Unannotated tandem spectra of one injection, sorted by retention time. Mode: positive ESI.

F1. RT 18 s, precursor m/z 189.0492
# Dominant
163.066	162.151	157.957	150.029	147.042	130.951	118.037	117.975	107.065	107.045	106.035	105.931	98.951	98.945

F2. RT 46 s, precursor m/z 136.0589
# Dominant
118.707	118.700

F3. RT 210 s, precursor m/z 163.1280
# Dominant
155.897	152.028	120.088	120.081	120.074
# Intermediate
120.067

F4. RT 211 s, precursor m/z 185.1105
# Dominant
151.035	147.042	123.114	110.049	109.105	109.078	107.071	105.063	102.129	100.989	97.968	97.962	96.079	96.073

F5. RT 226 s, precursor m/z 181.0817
# Dominant
177.009	135.082	123.085	109.025	108.086	105.050	105.031	104.063	103.055	102.122	95.042	95.036
# Intermediate
97.956

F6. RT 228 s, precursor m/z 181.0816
# Dominant
103.055	103.049	98.989	98.983	98.976
# Intermediate
175.046	146.058	135.037	126.048	123.085	103.061	103.042	98.995	98.970

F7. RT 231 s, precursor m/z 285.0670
# Dominant
190.050	189.054	181.080	171.036	168.059
# Intermediate
197.021	175.029	171.094	164.032	159.068	158.053	147.111	141.051	121.058

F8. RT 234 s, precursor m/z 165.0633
# Dominant
154.023	121.078	118.065	106.062	104.044	100.958	100.951	100.945

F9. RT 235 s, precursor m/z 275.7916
# Dominant
195.100	195.091	189.062	189.054	189.045	171.069	155.081	149.090	119.081	119.074	102.020
# Intermediate
157.025	119.067	118.058

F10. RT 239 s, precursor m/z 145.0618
# Dominant
138.102	138.095	125.151	125.095

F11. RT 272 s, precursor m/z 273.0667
# Dominant
273.066	195.100	195.091	195.083
# Intermediate
201.161	195.145	195.136	195.109	166.925	166.916	161.053	137.089	97.103	95.079

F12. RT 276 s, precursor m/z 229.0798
# Dominant
196.033	186.079	186.070	186.062	158.069	158.061	130.073	115.048	115.041	113.960	111.983	111.976	107.071	105.050

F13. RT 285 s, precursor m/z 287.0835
# Dominant
223.094	223.085	223.076	181.080	181.071	181.063	157.072	157.064	157.056	154.055	141.074	141.066	141.059	111.037

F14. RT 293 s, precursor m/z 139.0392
# Dominant
126.970	126.962	115.055	115.048	115.041
# Intermediate
126.977	125.109	115.061

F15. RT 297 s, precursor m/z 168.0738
# Dominant
122.080	122.073	122.066	95.017	95.011	95.005
# Intermediate
155.897	103.055	103.049

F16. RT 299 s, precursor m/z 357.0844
# Dominant
286.073	286.063	259.082	195.100	195.091	195.083	103.139	102.129	102.122	102.116
# Intermediate
259.092	258.081	230.073	162.038

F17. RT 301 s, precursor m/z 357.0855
# Dominant
287.063	286.073	279.081	258.091	249.121	230.092	229.072	197.137	196.095	195.100	179.111	170.041	137.052	128.967

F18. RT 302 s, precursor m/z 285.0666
# Dominant
189.062	189.054	189.045	189.036
# Intermediate
190.050	189.071	171.052	171.044	171.036	147.042	147.034	120.095	115.055	115.048

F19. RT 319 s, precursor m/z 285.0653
# Dominant
189.045	171.036
# Intermediate
269.020	227.058	190.059	189.080	185.067	177.085	172.051	167.072	130.080	128.974	111.037	98.939

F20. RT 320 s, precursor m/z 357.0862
# Dominant
285.054	217.102	217.093	217.083	202.090	202.081	191.067	185.101	185.093	177.001	136.095	102.116	102.109	95.086

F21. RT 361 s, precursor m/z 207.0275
# Dominant
160.956	111.084	107.078	103.055
# Intermediate
191.999	135.104	131.045	128.960	126.127	123.043	112.104	110.009	98.056	95.042

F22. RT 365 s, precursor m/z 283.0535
# Dominant
189.054	171.036
# Intermediate
212.051	201.035	192.854	190.050	172.034	161.093	147.042	122.059	121.058	120.074	109.098	107.052

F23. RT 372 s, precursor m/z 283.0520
# Dominant
189.045	171.044
# Intermediate
200.981	199.068	199.032	191.094	190.059	172.042	171.111	163.074	155.081	143.042	131.052	101.047

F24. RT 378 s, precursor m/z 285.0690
# Dominant
189.054	189.045	189.036
# Intermediate
229.091	229.082	212.032	211.090	211.081	207.031	207.022	190.050	189.062	147.050	147.042

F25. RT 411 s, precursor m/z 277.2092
# Dominant
189.054	147.119	133.096	121.099	119.081	107.084	105.070	95.086
# Intermediate
171.036	147.073	135.082	106.068	95.092	95.079

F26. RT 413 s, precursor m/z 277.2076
# Dominant
189.045	175.138	171.036	149.020	119.074	109.098	109.065	105.070	95.086	95.079
# Intermediate
195.171	133.103	115.048	95.092

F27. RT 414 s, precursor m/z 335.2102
# Dominant
102.122	95.079
# Intermediate
233.137	213.088	203.066	195.083	180.081	121.092	103.126	98.106	98.100	95.086	95.073	95.067

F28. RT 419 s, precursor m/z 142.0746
# Dominant
125.151	117.927

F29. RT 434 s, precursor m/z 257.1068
# Dominant
141.958	141.950	123.092	123.085	123.078	123.071	107.084	107.078	105.070	105.063	97.065	97.059	97.052
# Intermediate
97.071

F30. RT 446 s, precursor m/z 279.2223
# Dominant
189.045	171.044	121.099	107.084	105.063	95.079
# Intermediate
167.056	149.090	145.100	135.082	133.096	131.089	95.086	95.073

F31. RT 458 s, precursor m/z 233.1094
# Dominant
174.098	173.085	162.062	159.076	145.092	142.071	134.072	121.064
# Intermediate
175.096	147.080	133.096	131.081	129.061	109.065

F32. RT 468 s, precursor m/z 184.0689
# Dominant
146.004	126.962	116.963	109.098	102.129	98.964	98.957	95.079
# Intermediate
98.951	95.086

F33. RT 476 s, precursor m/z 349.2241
# Dominant
324.058	324.047	159.108	149.090	135.111	133.103	121.099	107.084	107.078	105.063	105.057	98.050	97.096	97.090

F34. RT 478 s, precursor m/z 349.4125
# Dominant
216.139	203.130	171.111	159.116	133.103	133.096	95.092	95.086	95.079
# Intermediate
195.091	161.093	161.085	122.101	95.073

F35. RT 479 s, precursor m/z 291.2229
# Dominant
133.089	109.098	107.084	102.129	95.086
# Intermediate
175.121	135.118	134.102	129.068	120.088	119.081	105.070	95.092	95.079

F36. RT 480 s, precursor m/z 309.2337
# Dominant
189.054	107.084	105.070
# Intermediate
171.111	161.125	147.111	133.096	131.081	121.099	119.074	109.098	97.059	95.086	95.079

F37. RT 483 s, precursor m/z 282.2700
# Dominant
189.045
# Intermediate
199.041	197.092	191.085	190.050	171.036	167.089	143.072	142.973	135.082	120.081	116.051	114.980	106.029

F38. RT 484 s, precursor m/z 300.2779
# Dominant
109.098	102.129
# Intermediate
243.896	213.060	207.104	201.161	200.990	188.077	187.068	181.088	150.123	131.074	121.099	103.132

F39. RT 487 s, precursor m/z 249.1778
# Dominant
189.062	189.054	189.045	189.036
# Intermediate
203.112	189.071	171.044	171.036	171.028	148.060	148.052	145.062	143.042	143.034

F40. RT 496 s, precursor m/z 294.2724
# Dominant
133.096	102.135	102.129	102.122	102.116	95.086	95.079
# Intermediate
133.111	133.103	133.089	119.081	105.070	95.092	95.073

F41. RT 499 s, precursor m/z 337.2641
# Dominant
250.225	133.096	119.081	102.129	102.122	102.116	102.109
# Intermediate
321.218	158.996	158.988	133.103	119.088	107.078	107.071

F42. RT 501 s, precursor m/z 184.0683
# Dominant
102.122
# Intermediate
135.961	120.039	119.047	110.984	107.071	105.076	97.962	97.956	97.949

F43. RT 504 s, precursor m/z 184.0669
# Dominant
145.023	138.043	109.025	103.126	99.046	99.040
# Intermediate
108.972	99.033	98.964	98.957

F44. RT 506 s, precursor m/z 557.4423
# Dominant
557.439	161.133
# Intermediate
411.756	411.679	411.653	184.066	183.102	177.153	175.138	163.147	119.081	109.098	95.092	95.086

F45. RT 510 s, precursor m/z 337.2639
# Dominant
158.980	152.035	135.118	133.103	133.096	130.058	130.051	105.070	105.063	102.135	102.129	102.122	99.084	99.078

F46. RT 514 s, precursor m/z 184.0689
# Dominant
102.135	102.129	102.122	102.116
# Intermediate
100.951
# Minor
100.958	97.109

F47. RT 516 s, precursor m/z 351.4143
# Dominant
292.012	174.073	144.084	135.045	131.081	131.074	121.092	121.064	121.058	109.105	109.098	95.086	95.079	95.073

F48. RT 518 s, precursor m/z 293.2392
# Dominant
102.135	102.129	102.122	102.116
# Intermediate
109.058	107.084	105.070	105.063	105.057	102.142	95.092	95.086	95.079	95.073

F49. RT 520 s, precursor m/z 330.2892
# Dominant
283.277	283.266	282.273	264.270	264.260	158.980	109.058	107.091	107.084	107.078	95.092	95.086	95.079	95.073

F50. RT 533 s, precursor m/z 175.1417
# Dominant
107.065	107.058	107.052	107.045

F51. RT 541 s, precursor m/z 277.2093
# Dominant
149.028	149.020	149.012	95.086	95.079
# Intermediate
196.104	179.153	149.035	121.030	121.023	117.073	117.066	95.092	95.073

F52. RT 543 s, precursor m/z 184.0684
# Dominant
102.122
# Intermediate
155.897	132.094	128.060	125.095	116.970	109.032	103.126	102.097

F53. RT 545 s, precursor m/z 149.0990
# Dominant
125.109

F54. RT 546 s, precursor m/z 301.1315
# Dominant
285.268	160.087	150.037	150.029	150.022	150.014	103.132	103.126	103.119	102.142	102.135	102.129	102.122	95.098

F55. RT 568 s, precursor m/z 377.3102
# Dominant
340.203	321.184	219.081	215.971	195.118	185.119	171.111	169.090	147.111	133.103	115.061	109.105	102.135	95.086

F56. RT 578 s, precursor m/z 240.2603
# Dominant
193.021	157.096	115.055	113.967	113.960	113.954	110.056	102.135	102.129	102.122
# Intermediate
102.013	95.092	95.085	95.055

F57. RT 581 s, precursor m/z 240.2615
# Dominant
193.074	186.088	173.119	172.109	166.064	157.104	157.096	143.087	143.080	123.078	115.983	97.974	97.968	97.962

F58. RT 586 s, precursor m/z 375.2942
# Dominant
375.293	340.192	249.171	227.135	211.136	195.091	173.085	157.096	145.092	134.028	109.105	102.122	95.116	95.110

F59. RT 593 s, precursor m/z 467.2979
# Dominant
411.756	411.679	411.653	257.154	213.116	175.105	151.066	133.081
# Intermediate
336.221	281.143	177.077	123.114	121.085	121.071

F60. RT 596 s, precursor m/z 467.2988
# Dominant
411.756	411.679	411.653
# Intermediate
411.743	411.731	382.202	381.916	381.904	167.072	167.064	152.051	141.051	109.019	109.012

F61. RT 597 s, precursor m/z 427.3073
# Dominant
411.756	411.679	411.653	325.317	324.321	245.137	121.099	107.091
# Intermediate
237.159	227.154	191.094	179.136	147.119	135.118

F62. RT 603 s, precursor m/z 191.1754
# Dominant
123.043	117.066	115.048	105.070	95.085	95.079
# Intermediate
136.058	135.082	130.943	116.051	104.057	95.092	95.073

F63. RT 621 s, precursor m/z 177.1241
# Dominant
158.061	119.088	117.066	106.035
# Intermediate
103.010

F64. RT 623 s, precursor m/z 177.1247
# Dominant
132.058	120.081	105.070
# Intermediate
155.897

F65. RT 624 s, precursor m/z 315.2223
# Dominant
189.045	102.122
# Intermediate
240.033	195.109	181.978	171.036	157.104	135.045	133.103	117.982	109.098	108.086	107.084	105.063

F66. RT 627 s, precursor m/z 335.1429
# Dominant
184.998	174.987	170.986	149.090	142.996	135.111	123.078	109.098	95.104	95.098	95.092	95.085	95.079	95.073

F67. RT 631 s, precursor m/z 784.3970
# Dominant
411.653	262.137	244.124
# Intermediate
649.838	468.665	431.314	411.756	411.679	362.171	331.197	263.146	245.127	216.139	134.094

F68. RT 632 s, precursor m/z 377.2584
# Dominant
264.280	149.160	149.152	149.144	149.136	149.128	125.095	125.087	98.062	97.128	97.096	95.085	95.079	95.073

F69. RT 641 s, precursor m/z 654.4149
# Dominant
649.968	649.838	411.679	411.653	214.146	214.137	214.127	210.150	210.141	210.131	196.131	196.122
# Intermediate
649.871	214.118

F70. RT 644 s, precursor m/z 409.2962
# Dominant
265.148	187.111	187.103	173.102	173.094	173.085	173.077	95.092	95.085	95.079
# Intermediate
363.284	363.272	225.129	149.128

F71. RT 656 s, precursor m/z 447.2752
# Dominant
411.756	411.679	411.653	385.312	385.300	377.313	267.169	267.158	135.118	123.121	123.114	123.106	102.129	97.027

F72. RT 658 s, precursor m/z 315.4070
# Dominant
102.135	102.129	102.122	102.116
# Intermediate
190.059	190.050	189.054	189.045	133.096	133.089	103.132	103.126	102.142	97.090

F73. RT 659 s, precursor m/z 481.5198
# Dominant
425.294	411.756	411.679	411.653	355.207	229.101	95.085
# Intermediate
316.229	277.206	161.093	125.123	107.084	95.092	95.079

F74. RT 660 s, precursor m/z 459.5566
# Dominant
411.679	411.653	245.137	149.128	123.121	107.084	105.063
# Intermediate
315.213	195.100	189.124	133.096	125.130	95.085	95.079

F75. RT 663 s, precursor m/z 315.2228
# Dominant
189.062	189.054	189.045	102.135	102.129	102.122	102.116
# Intermediate
189.071	189.036	103.126	103.119	102.142	95.092	95.085

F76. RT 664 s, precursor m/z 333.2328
# Dominant
158.988	158.980	147.119	147.111	121.106	121.099	121.092	107.091	107.084	107.078	102.129	102.122	95.092	95.085

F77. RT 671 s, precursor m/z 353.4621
# Dominant
254.026	254.016	224.054	222.043	222.033	222.024	102.129	102.122	97.096	97.090	95.098	95.092	95.085	95.079

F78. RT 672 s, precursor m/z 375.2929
# Dominant
252.177	250.164	223.132	211.145	199.149	187.146	183.102	157.088	155.018	131.089	119.081	107.091	95.085	95.079

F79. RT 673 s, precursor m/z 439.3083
# Dominant
411.756	411.679	411.653	189.089	189.080	147.119	147.111	125.130	125.123	112.077	95.092	95.085	95.079	95.073

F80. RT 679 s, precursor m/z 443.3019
# Dominant
283.170	283.159	283.148	281.143	281.132	189.089	189.080	149.136	149.128	149.121	121.106	121.099	107.084	107.078

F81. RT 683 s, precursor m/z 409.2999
# Dominant
409.299	266.152	229.159	201.116	173.085	171.111	161.125
# Intermediate
230.160	157.096	143.087	123.078	121.064	107.078	105.070

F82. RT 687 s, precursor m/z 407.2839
# Dominant
365.272	285.183	284.165	283.170	282.145	251.140	229.159	224.139	215.123	191.103	171.102	121.099	109.098
# Intermediate
225.120

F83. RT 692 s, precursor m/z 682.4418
# Dominant
411.653	228.160	228.150	211.145	210.159	210.150	210.141	210.131
# Intermediate
649.838	569.363	411.679	228.141	211.155	211.136

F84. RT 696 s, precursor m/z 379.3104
# Dominant
183.111	140.117	127.013	127.005	126.998	125.970	111.117	109.111	109.105	107.078	105.050	105.044	102.129	102.122

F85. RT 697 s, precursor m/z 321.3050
# Dominant
102.122
# Intermediate
203.184	171.069	160.111	111.091	103.132	101.066	101.060	97.103	97.096	95.092

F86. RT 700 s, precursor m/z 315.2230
# Dominant
189.054	102.129
# Intermediate
173.094	171.044	147.111	143.080	133.096	120.081	111.111	109.092	105.070	95.092	95.085	95.079

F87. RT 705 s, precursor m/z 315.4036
# Dominant
102.135	102.129	102.122	102.116
# Intermediate
189.062	189.054	144.092	144.084	129.068	121.099	121.092	119.081	119.074	102.142

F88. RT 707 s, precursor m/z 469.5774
# Dominant
411.679	411.653	405.274	343.185	311.167	253.116
# Intermediate
438.320	437.310	411.756	406.272	367.253	327.256	269.145	201.107

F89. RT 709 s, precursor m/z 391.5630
# Dominant
265.138	249.161	248.149	237.159	210.131	183.111	155.081	109.105
# Intermediate
267.169	247.130	213.116	195.109	158.108	111.077

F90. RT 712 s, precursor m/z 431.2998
# Dominant
427.340	427.327	427.314	427.301	411.679	95.085	95.079
# Intermediate
427.353	411.756	411.653	305.225	147.119	107.091	95.092

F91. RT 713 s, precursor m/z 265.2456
# Dominant
181.097	181.088	171.984	157.088	121.099	121.092	111.117	111.111	98.976	97.059	95.098	95.092	95.085	95.079

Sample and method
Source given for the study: Fungi
Acquired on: micrOTOF
Preparation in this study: Crude extracts of fungal pure cultures analysed by UPLC-HR-ESI-MS/MS on a micrOTOF instrument.
Method: UPLC-HR-ESI-MS/MS micrOTOF
Setting: root endosphere of plants, Europe
Material: crude extract of pure culture
Data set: Metabolomics-based chemotaxonomy of root endophytic fungi - UPLC-HR-ESI-MS/MS dataset
MassIVE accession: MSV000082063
